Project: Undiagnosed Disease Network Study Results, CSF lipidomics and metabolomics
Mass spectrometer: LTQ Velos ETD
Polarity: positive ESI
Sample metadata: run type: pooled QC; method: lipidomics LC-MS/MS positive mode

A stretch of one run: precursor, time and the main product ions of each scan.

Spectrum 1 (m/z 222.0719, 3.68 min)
peak;M/Z;I(rel)
1;86.078;1000
2;125.094;129
3;147.003;61
4;149.066;69
5;164.127;92
6;179.223;66
7;194.186;152
8;203.244;368
9;204.132;117
10;211.985;212

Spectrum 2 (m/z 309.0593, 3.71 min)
peak;M/Z;I(rel)
1;308.074;119
2;308.886;5
3;308.919;6
4;308.984;8
5;309.028;54
6;309.060;1000
7;309.117;9
8;309.149;9

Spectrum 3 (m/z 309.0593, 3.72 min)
peak;M/Z;I(rel)
1;123.165;123
2;171.199;288
3;176.097;409
4;218.233;285
5;249.165;220
6;251.182;153
7;263.165;167
8;277.207;181
9;290.215;142
10;291.265;1000

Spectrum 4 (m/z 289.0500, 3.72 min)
peak;M/Z;I(rel)
1;271.044;19
2;289.054;1000

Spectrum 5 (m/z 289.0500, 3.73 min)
peak;M/Z;I(rel)
1;106.143;21
2;147.121;13
3;201.116;12
4;228.252;18
5;229.153;19
6;231.208;12
7;253.190;19
8;260.243;14
9;271.205;87
10;289.049;1000

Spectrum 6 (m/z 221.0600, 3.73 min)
peak;M/Z;I(rel)
1;125.121;119
2;135.111;137
3;137.035;119
4;151.012;81
5;161.196;325
6;179.063;82
7;184.172;141
8;203.177;1000
9;212.133;280
10;217.254;147

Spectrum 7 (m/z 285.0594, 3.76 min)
peak;M/Z;I(rel)
1;145.127;190
2;209.186;138
3;211.156;256
4;225.130;227
5;229.237;140
6;241.019;386
7;243.171;191
8;249.120;130
9;257.297;289
10;267.242;1000

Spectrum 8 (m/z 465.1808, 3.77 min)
peak;M/Z;I(rel)
1;331.131;37
2;387.194;663
3;409.093;332
4;433.138;1000

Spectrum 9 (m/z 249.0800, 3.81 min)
peak;M/Z;I(rel)
1;109.101;609
2;137.147;32
3;203.204;34
4;217.265;1000
5;221.179;35
6;231.290;319

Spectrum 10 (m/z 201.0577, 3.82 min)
peak;M/Z;I(rel)
1;114.124;183
2;142.151;707
3;155.139;472
4;160.043;1000
5;173.218;263
6;182.124;257
7;183.184;985
8;190.171;876
9;192.197;427
10;199.152;180

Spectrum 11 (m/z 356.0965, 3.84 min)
peak;M/Z;I(rel)
1;227.131;201
2;255.066;14
3;267.159;11
4;268.174;10
5;321.158;10
6;324.111;24
7;337.179;7
8;338.246;34
9;339.237;161
10;356.095;1000

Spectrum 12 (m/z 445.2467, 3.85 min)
peak;M/Z;I(rel)
1;250.078;47
2;291.111;61
3;301.070;59
4;301.362;43
5;305.068;42
6;316.184;41
7;388.006;95
8;406.019;107
9;416.207;228
10;445.240;1000

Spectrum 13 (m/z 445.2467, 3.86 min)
peak;M/Z;I(rel)
1;315.232;31
2;343.168;73
3;385.208;84
4;387.222;88
5;399.283;48
6;409.449;62
7;427.288;592
8;428.393;1000
9;429.124;208
10;436.699;71

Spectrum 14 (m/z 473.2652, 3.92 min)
peak;M/Z;I(rel)
1;409.214;67
2;413.259;165
3;415.280;43
4;425.431;245
5;427.482;42
6;446.048;34
7;455.246;109
8;461.802;57
9;467.435;1000
10;468.121;39

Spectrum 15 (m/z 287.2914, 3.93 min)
peak;M/Z;I(rel)
1;104.083;88
2;128.083;142
3;147.068;1000
4;227.162;33
5;269.166;160

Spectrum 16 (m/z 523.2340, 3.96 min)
peak;M/Z;I(rel)
1;252.219;37
2;395.274;40
3;443.229;33
4;463.114;159
5;465.149;1000
6;477.318;33
7;479.343;36
8;505.312;165
9;506.259;109
10;523.234;820

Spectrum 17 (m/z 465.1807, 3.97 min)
peak;M/Z;I(rel)
1;331.150;41
2;387.200;641
3;409.127;406
4;433.143;1000
5;433.750;33

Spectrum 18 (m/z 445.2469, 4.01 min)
peak;M/Z;I(rel)
1;133.086;507
2;150.891;270
3;162.029;259
4;165.090;500
5;218.217;267
6;274.126;282
7;300.143;321
8;315.181;495
9;316.184;1000
10;391.004;288

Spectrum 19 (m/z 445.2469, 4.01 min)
peak;M/Z;I(rel)
1;343.107;53
2;427.315;305
3;428.312;1000
4;429.142;104

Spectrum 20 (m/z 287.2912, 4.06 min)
peak;M/Z;I(rel)
1;104.065;102
2;128.042;137
3;147.096;1000
4;159.164;33
5;269.217;37

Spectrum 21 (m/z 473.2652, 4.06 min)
peak;M/Z;I(rel)
1;343.163;30
2;409.274;48
3;425.419;330
4;426.234;48
5;427.446;33
6;455.420;110
7;456.346;37
8;467.391;1000
9;468.233;56

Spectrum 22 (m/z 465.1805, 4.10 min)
peak;M/Z;I(rel)
1;331.134;37
2;387.165;620
3;409.094;367
4;433.131;1000

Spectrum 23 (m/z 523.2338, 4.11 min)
peak;M/Z;I(rel)
1;465.179;1000
2;505.346;131
3;506.172;70

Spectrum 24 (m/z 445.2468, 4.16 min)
peak;M/Z;I(rel)
1;313.253;68
2;343.063;45
3;385.060;99
4;387.234;42
5;389.255;52
6;409.276;64
7;413.210;69
8;427.265;621
9;428.431;1000
10;429.145;265

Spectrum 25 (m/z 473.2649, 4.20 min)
peak;M/Z;I(rel)
1;409.162;171
2;412.901;64
3;415.258;81
4;417.176;57
5;419.724;51
6;425.393;591
7;432.450;82
8;455.190;221
9;456.260;53
10;467.389;1000

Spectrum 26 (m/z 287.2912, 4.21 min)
peak;M/Z;I(rel)
1;105.121;32
2;128.050;118
3;147.069;1000
4;159.190;46
5;177.191;37
6;227.168;48
7;229.234;31
8;241.182;65
9;259.291;60
10;269.165;280

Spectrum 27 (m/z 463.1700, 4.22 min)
peak;M/Z;I(rel)
1;275.008;130
2;351.040;204
3;407.103;1000
4;463.165;293

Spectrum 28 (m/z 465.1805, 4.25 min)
peak;M/Z;I(rel)
1;331.143;39
2;387.182;632
3;409.107;552
4;433.130;1000

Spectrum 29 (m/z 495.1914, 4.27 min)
peak;M/Z;I(rel)
1;369.189;151
2;439.127;1000
3;439.942;35

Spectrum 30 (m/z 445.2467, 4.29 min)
peak;M/Z;I(rel)
1;329.274;216
2;341.124;382
3;385.208;307
4;409.199;392
5;413.408;238
6;427.312;1000
7;428.297;350
8;429.140;692
9;435.737;214
10;436.964;276

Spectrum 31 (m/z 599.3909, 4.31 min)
peak;M/Z;I(rel)
1;159.025;76
2;184.175;214
3;216.109;904
4;298.181;1000
5;302.200;425
6;385.291;802
7;416.235;506
8;467.340;984
9;499.318;166
10;538.373;85

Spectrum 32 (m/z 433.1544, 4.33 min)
peak;M/Z;I(rel)
1;321.012;177
2;347.108;37
3;377.120;1000

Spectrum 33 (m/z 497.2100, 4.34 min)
peak;M/Z;I(rel)
1;97.005;165
2;189.032;206
3;197.058;482
4;241.063;137
5;245.094;1000
6;301.157;347
7;401.210;525
8;419.220;138
9;440.133;116
10;447.171;117

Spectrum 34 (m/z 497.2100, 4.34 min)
peak;M/Z;I(rel)
1;197.069;130
2;401.223;430
3;419.222;1000
4;440.182;104
5;441.172;118
6;447.185;205
7;465.199;562
8;479.209;279

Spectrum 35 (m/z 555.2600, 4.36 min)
peak;M/Z;I(rel)
1;367.267;32
2;467.352;47
3;470.126;37
4;495.383;90
5;496.435;136
6;497.193;1000
7;511.098;32
8;513.260;74
9;536.610;30
10;537.280;56

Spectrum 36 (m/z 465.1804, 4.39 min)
peak;M/Z;I(rel)
1;331.154;44
2;387.200;654
3;409.122;247
4;433.147;1000

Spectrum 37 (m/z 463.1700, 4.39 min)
peak;M/Z;I(rel)
1;275.009;107
2;351.040;216
3;407.103;1000
4;463.166;219

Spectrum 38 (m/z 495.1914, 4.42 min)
peak;M/Z;I(rel)
1;369.169;143
2;439.122;1000

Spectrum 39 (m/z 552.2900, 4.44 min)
peak;M/Z;I(rel)
1;465.128;1000
2;493.262;39
3;494.236;62
4;499.318;37
5;510.233;32
6;534.375;67
7;535.328;39
8;543.963;38
9;546.156;34

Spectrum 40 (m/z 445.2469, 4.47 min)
peak;M/Z;I(rel)
1;324.374;210
2;356.349;165
3;362.887;307
4;371.062;249
5;385.240;222
6;391.330;189
7;400.256;261
8;427.353;878
9;428.090;164
10;429.220;1000

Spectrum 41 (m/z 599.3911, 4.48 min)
peak;M/Z;I(rel)
1;166.163;45
2;184.182;611
3;216.121;487
4;298.188;1000
5;302.233;187
6;385.275;276
7;459.329;58
8;467.379;239
9;499.317;519
10;500.355;43

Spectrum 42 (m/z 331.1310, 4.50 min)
peak;M/Z;I(rel)
1;83.059;100
2;101.096;39
3;175.017;768
4;181.078;60
5;227.012;98
6;231.042;482
7;275.070;1000
8;303.361;75
9;313.178;80
10;331.130;474

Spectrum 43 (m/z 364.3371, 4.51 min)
peak;M/Z;I(rel)
1;163.117;200
2;164.123;650
3;192.096;65
4;192.119;78
5;205.106;500
6;206.112;1000
7;207.118;247
8;224.145;584
9;303.310;218
10;304.316;644

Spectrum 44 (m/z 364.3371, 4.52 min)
peak;M/Z;I(rel)
1;205.124;60
2;206.129;99
3;223.185;64
4;224.132;988
5;303.333;117
6;304.301;240
7;331.354;481
8;332.308;1000
9;345.363;202
10;346.332;176

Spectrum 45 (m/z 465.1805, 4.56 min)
peak;M/Z;I(rel)
1;331.144;42
2;387.179;636
3;409.049;327
4;433.131;1000

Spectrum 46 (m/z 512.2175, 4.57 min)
peak;M/Z;I(rel)
1;324.123;39
2;341.215;46
3;452.165;58
4;466.296;47
5;467.143;156
6;470.037;47
7;476.310;63
8;477.355;52
9;494.212;157
10;495.330;1000

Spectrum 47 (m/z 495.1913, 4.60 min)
peak;M/Z;I(rel)
1;369.150;140
2;439.057;1000
3;440.021;39

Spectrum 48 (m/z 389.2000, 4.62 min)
peak;M/Z;I(rel)
1;175.016;112
2;176.019;69
3;177.020;60
4;232.082;55
5;233.084;47
6;276.072;58
7;277.074;73
8;332.135;287
9;333.137;1000
10;389.200;99

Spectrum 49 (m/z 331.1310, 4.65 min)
peak;M/Z;I(rel)
1;83.040;92
2;101.070;56
3;175.038;717
4;181.087;69
5;227.122;85
6;231.068;416
7;275.096;1000
8;313.254;59

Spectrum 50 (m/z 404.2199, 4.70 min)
peak;M/Z;I(rel)
1;97.065;39
2;113.059;40
3;125.059;38
4;131.107;56
5;133.083;433
6;263.183;261
7;273.276;1000
8;274.279;156
9;348.130;42
10;349.059;125

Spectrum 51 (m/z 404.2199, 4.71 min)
peak;M/Z;I(rel)
1;273.296;498
2;330.104;138
3;341.298;95
4;345.080;102
5;348.240;147
6;351.277;87
7;359.141;84
8;369.227;240
9;386.307;428
10;387.270;1000

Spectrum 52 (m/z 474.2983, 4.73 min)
peak;M/Z;I(rel)
1;387.262;177
2;411.183;119
3;414.352;118
4;415.380;116
5;419.112;206
6;429.332;112
7;437.999;96
8;439.151;342
9;456.441;463
10;457.203;1000

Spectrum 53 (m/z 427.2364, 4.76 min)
peak;M/Z;I(rel)
1;185.117;500
2;269.267;432
3;295.204;198
4;315.248;914
5;367.244;427
6;369.232;209
7;383.256;205
8;391.327;275
9;409.260;1000
10;410.417;649

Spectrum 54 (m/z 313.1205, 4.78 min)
peak;M/Z;I(rel)
1;83.046;589
2;175.014;250
3;226.996;70
4;239.107;30
5;253.120;34
6;257.032;1000
7;267.254;33
8;283.070;34
9;295.153;137

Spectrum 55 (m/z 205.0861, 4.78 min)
peak;M/Z;I(rel)
1;108.995;182
2;119.016;138
3;123.011;54
4;135.011;96
5;137.027;1000
6;147.048;480
7;161.063;55
8;163.042;401
9;165.058;83
10;205.089;668

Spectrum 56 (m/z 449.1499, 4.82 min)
peak;M/Z;I(rel)
1;147.117;49
2;260.993;300
3;337.025;555
4;354.192;70
5;393.087;1000
6;449.150;418

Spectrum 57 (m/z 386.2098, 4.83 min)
peak;M/Z;I(rel)
1;234.820;37
2;326.235;45
3;345.228;32
4;350.368;36
5;368.327;180
6;369.183;1000

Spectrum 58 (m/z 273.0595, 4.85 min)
peak;M/Z;I(rel)
1;135.127;117
2;203.161;119
3;213.035;186
4;215.156;135
5;227.210;133
6;231.133;218
7;241.273;199
8;245.305;202
9;255.169;1000
10;256.203;313

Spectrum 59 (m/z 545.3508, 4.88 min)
peak;M/Z;I(rel)
1;326.085;851
2;327.096;1000
3;357.098;247
4;423.395;192
5;455.256;196
6;485.146;515
7;487.245;312
8;489.126;622
9;527.209;928
10;528.261;309

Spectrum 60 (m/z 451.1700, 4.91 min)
peak;M/Z;I(rel)
1;165.032;161
2;231.079;75
3;321.030;74
4;331.131;1000
5;339.040;119
6;377.093;410
7;387.194;428
8;395.103;725
9;433.155;437
10;451.164;274

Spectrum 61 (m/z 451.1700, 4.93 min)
peak;M/Z;I(rel)
1;331.100;44
2;387.190;527
3;393.113;33
4;394.254;180
5;395.094;1000
6;433.114;478
7;451.164;36

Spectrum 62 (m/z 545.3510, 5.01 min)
peak;M/Z;I(rel)
1;96.081;1000
2;97.084;345
3;266.813;57
4;279.338;49
5;281.011;54
6;287.061;43
7;312.791;58
8;397.447;50
9;489.120;124
10;513.200;51

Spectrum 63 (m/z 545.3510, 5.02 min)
peak;M/Z;I(rel)
1;449.438;166
2;450.204;192
3;485.231;211
4;487.063;251
5;488.552;284
6;489.264;1000
7;497.241;218
8;509.197;230
9;527.135;374
10;528.197;195

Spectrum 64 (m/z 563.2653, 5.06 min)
peak;M/Z;I(rel)
1;197.139;31
2;503.278;42
3;505.198;63
4;507.167;1000
5;545.341;132
6;546.399;53

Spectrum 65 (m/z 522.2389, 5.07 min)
peak;M/Z;I(rel)
1;449.093;1000
2;466.221;141
3;505.007;483

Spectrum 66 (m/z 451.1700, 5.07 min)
peak;M/Z;I(rel)
1;165.032;150
2;231.079;75
3;331.131;1000
4;339.040;126
5;369.184;79
6;377.093;434
7;387.194;555
8;395.102;891
9;433.155;522
10;451.165;410

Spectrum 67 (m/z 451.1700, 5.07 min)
peak;M/Z;I(rel)
1;331.117;48
2;387.183;628
3;393.176;47
4;394.246;225
5;395.082;1000
6;433.148;516

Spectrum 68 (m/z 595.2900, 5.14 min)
peak;M/Z;I(rel)
1;425.115;94
2;481.176;1000
3;539.229;371
4;595.291;49

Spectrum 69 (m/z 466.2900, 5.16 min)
peak;M/Z;I(rel)
1;104.107;499
2;184.074;1000
3;258.111;32
4;283.227;35
5;393.087;65
6;448.283;143
7;466.294;431

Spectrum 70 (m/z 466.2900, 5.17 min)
peak;M/Z;I(rel)
1;104.093;162
2;184.072;300
3;448.297;1000
4;449.132;303

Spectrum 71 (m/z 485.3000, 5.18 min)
peak;M/Z;I(rel)
1;425.163;180
2;427.215;175
3;428.166;371
4;467.329;388
5;476.864;1000

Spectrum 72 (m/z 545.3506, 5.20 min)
peak;M/Z;I(rel)
1;195.056;233
2;322.336;299
3;413.786;231
4;420.740;356
5;485.117;298
6;487.285;280
7;489.066;977
8;510.044;311
9;527.407;1000
10;528.337;236

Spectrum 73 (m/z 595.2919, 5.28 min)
peak;M/Z;I(rel)
1;117.010;100
2;213.056;43
3;409.110;57
4;425.113;313
5;481.176;1000
6;539.229;107

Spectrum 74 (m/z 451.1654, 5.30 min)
peak;M/Z;I(rel)
1;387.166;121
2;395.065;1000
3;433.171;108
4;442.754;44

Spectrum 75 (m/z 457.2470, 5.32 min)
peak;M/Z;I(rel)
1;156.138;1000
2;157.142;195
3;181.084;116
4;250.985;873
5;266.173;96
6;325.162;189
7;344.428;97
8;384.249;121
9;393.182;174
10;457.243;379

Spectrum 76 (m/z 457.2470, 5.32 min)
peak;M/Z;I(rel)
1;250.954;509
2;253.196;153
3;325.159;221
4;369.314;141
5;397.145;330
6;399.185;215
7;413.233;459
8;421.330;201
9;439.208;1000
10;440.246;256

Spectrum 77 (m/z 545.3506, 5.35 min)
peak;M/Z;I(rel)
1;256.137;447
2;323.174;604
3;358.270;564
4;419.304;533
5;433.327;604
6;483.226;384
7;489.301;1000
8;509.278;331
9;527.326;710
10;528.442;290

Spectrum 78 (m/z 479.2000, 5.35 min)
peak;M/Z;I(rel)
1;179.047;39
2;181.027;221
3;369.184;1000
4;423.134;39
5;447.171;190
6;479.196;112

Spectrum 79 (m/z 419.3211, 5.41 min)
peak;M/Z;I(rel)
1;133.084;45
2;162.111;228
3;163.117;468
4;190.084;74
5;191.090;917
6;192.096;1000
7;208.116;38
8;209.123;651
9;372.310;40
10;373.316;79

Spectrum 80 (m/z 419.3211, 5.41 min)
peak;M/Z;I(rel)
1;163.102;56
2;191.125;134
3;192.110;128
4;208.214;116
5;209.116;1000
6;372.359;77
7;373.357;100
8;400.343;170
9;401.341;260

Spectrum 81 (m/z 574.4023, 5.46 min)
peak;M/Z;I(rel)
1;516.414;37
2;539.304;47
3;542.401;31
4;556.186;120
5;557.346;1000
6;565.623;65

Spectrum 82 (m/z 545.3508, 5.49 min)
peak;M/Z;I(rel)
1;261.168;633
2;405.207;538
3;427.030;723
4;445.225;1000
5;473.199;576
6;485.203;932
7;487.328;524
8;495.922;677
9;501.402;500
10;513.381;975

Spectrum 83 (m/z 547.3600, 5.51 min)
peak;M/Z;I(rel)
1;459.296;65
2;475.176;68
3;486.715;95
4;487.390;927
5;488.279;245
6;489.261;139
7;512.314;76
8;529.322;1000
9;530.331;901
10;538.467;311

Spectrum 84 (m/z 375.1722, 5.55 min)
peak;M/Z;I(rel)
1;263.048;470
2;319.110;1000
3;375.174;596

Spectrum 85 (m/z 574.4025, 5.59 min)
peak;M/Z;I(rel)
1;385.256;80
2;487.373;106
3;488.270;93
4;497.286;274
5;514.156;116
6;539.229;203
7;555.356;93
8;556.506;500
9;557.428;1000
10;565.253;92

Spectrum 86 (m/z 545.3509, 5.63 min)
peak;M/Z;I(rel)
1;360.303;355
2;399.118;301
3;432.481;217
4;444.294;1000
5;446.395;330
6;500.558;298
7;510.444;322
8;522.612;234
9;527.277;594
10;536.541;590

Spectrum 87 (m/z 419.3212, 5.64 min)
peak;M/Z;I(rel)
1;133.084;43
2;134.091;39
3;162.111;219
4;163.117;481
5;190.084;52
6;191.090;849
7;192.096;1000
8;209.123;694
9;372.310;46
10;373.316;90

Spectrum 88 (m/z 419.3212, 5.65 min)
peak;M/Z;I(rel)
1;163.177;61
2;191.169;153
3;192.135;144
4;209.132;1000
5;372.365;75
6;373.321;118
7;400.359;178
8;401.312;279

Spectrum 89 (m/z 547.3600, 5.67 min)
peak;M/Z;I(rel)
1;475.433;41
2;487.278;721
3;488.378;210
4;511.365;66
5;512.472;48
6;528.344;56
7;529.392;488
8;530.418;394
9;538.185;1000
10;538.962;378

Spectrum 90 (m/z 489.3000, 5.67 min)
peak;M/Z;I(rel)
1;203.037;38
2;319.109;35
3;320.114;140
4;321.115;146
5;324.070;302
6;325.074;552
7;375.174;86
8;376.177;566
9;377.179;1000
10;433.241;148

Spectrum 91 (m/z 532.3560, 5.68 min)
peak;M/Z;I(rel)
1;319.111;32
2;375.173;1000
3;431.236;857
4;487.299;320

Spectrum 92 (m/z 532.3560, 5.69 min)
peak;M/Z;I(rel)
1;431.257;231
2;487.267;1000

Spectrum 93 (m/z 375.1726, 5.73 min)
peak;M/Z;I(rel)
1;263.048;475
2;319.110;1000
3;375.174;593

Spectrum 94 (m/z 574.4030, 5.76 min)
peak;M/Z;I(rel)
1;443.866;59
2;487.357;122
3;488.463;151
4;497.318;110
5;514.395;99
6;539.383;119
7;542.341;122
8;549.813;58
9;556.377;910
10;557.434;1000

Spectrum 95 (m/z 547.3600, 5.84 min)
peak;M/Z;I(rel)
1;408.295;30
2;475.099;92
3;487.210;286
4;488.341;31
5;511.308;59
6;529.444;154
7;530.449;183
8;538.169;1000
9;538.911;301

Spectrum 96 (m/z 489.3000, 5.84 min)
peak;M/Z;I(rel)
1;319.109;46
2;320.111;125
3;321.116;127
4;375.173;121
5;376.177;592
6;377.180;1000
7;429.263;43
8;432.237;49
9;433.241;130

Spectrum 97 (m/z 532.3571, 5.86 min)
peak;M/Z;I(rel)
1;403.245;30
2;431.215;62
3;487.309;286
4;515.338;1000

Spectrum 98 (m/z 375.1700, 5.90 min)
peak;M/Z;I(rel)
1;263.047;274
2;319.110;1000
3;375.173;999

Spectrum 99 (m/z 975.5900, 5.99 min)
peak;M/Z;I(rel)
1;319.108;194
2;320.113;88
3;321.114;43
4;375.174;885
5;376.177;1000
6;377.178;321
7;431.235;261
8;432.238;379
9;433.241;211
10;488.298;67

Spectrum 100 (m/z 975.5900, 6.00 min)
peak;M/Z;I(rel)
1;319.164;97
2;375.180;454
3;376.176;417
4;377.162;133
5;431.210;380
6;432.242;382
7;433.252;133
8;487.337;637
9;488.322;1000
10;489.299;461

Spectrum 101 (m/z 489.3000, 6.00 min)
peak;M/Z;I(rel)
1;111.918;64
2;133.086;199
3;154.927;73
4;165.092;74
5;262.212;64
6;320.112;220
7;321.118;218
8;375.167;122
9;376.177;597
10;377.178;1000

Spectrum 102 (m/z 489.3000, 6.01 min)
peak;M/Z;I(rel)
1;376.163;63
2;377.151;99
3;431.325;43
4;432.264;379
5;433.223;1000
6;471.387;246
7;472.354;404

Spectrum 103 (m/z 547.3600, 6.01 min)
peak;M/Z;I(rel)
1;219.276;64
2;320.270;63
3;363.345;64
4;364.279;68
5;408.279;66
6;487.340;1000
7;488.371;212
8;529.297;176
9;530.463;139
10;538.176;144

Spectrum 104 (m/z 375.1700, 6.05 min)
peak;M/Z;I(rel)
1;263.048;265
2;319.110;1000
3;375.173;988

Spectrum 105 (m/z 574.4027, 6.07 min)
peak;M/Z;I(rel)
1;481.128;1000
2;481.938;192
3;488.341;125
4;507.470;56
5;521.363;68
6;538.417;59
7;539.273;154
8;556.283;110
9;557.404;133
10;565.929;110

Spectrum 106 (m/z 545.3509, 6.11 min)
peak;M/Z;I(rel)
1;239.098;588
2;324.328;477
3;412.281;628
4;441.206;434
5;462.873;839
6;485.066;1000
7;489.195;549
8;525.974;372
9;526.958;305
10;528.519;344

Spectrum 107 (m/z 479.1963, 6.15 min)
peak;M/Z;I(rel)
1;339.115;129
2;367.061;41
3;369.205;60
4;423.107;1000
5;447.166;268
6;461.260;38

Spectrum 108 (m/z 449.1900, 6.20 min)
peak;M/Z;I(rel)
1;117.010;1000
2;147.021;490
3;149.037;136
4;165.031;253
5;179.047;146
6;213.008;172
7;243.019;831
8;361.098;146
9;417.160;187
10;449.185;138

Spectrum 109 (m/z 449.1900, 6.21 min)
peak;M/Z;I(rel)
1;147.025;83
2;165.040;34
3;243.024;1000
4;392.134;36
5;393.138;123
6;417.189;261

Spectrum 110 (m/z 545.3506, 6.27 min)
peak;M/Z;I(rel)
1;345.144;167
2;485.181;534
3;486.254;179
4;487.326;716
5;489.206;180
6;491.534;197
7;492.213;240
8;503.290;224
9;527.204;1000
10;528.291;837

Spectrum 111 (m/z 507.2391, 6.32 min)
peak;M/Z;I(rel)
1;326.104;123
2;399.970;867
3;400.951;262
4;414.769;1000
5;447.191;596
6;449.221;538
7;472.159;162
8;489.244;526
9;490.315;263
10;498.761;473

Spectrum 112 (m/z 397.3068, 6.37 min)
peak;M/Z;I(rel)
1;267.178;141
2;271.239;217
3;309.332;187
4;337.202;432
5;339.279;145
6;351.309;210
7;361.388;137
8;379.275;1000
9;380.421;174
10;388.813;122

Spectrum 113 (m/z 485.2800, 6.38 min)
peak;M/Z;I(rel)
1;205.035;49
2;324.071;185
3;325.074;411
4;326.068;1000
5;327.072;36

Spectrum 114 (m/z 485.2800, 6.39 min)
peak;M/Z;I(rel)
1;324.215;191
2;325.230;469
3;326.089;1000
4;327.038;42

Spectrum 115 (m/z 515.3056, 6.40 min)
peak;M/Z;I(rel)
1;297.060;33
2;324.070;37
3;325.054;41
4;343.088;669
5;356.078;61
6;375.115;35
7;482.274;76
8;483.280;1000
9;515.306;935

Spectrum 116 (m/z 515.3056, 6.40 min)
peak;M/Z;I(rel)
1;343.054;125
2;356.057;220
3;375.040;61
4;483.185;1000

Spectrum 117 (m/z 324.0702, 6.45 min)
peak;M/Z;I(rel)
1;184.150;95
2;202.970;1000
3;296.249;56
4;297.054;126
5;305.204;74
6;306.208;79

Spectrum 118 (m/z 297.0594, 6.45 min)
peak;M/Z;I(rel)
1;185.073;6
2;262.091;10
3;279.232;6
4;281.052;13
5;297.060;1000
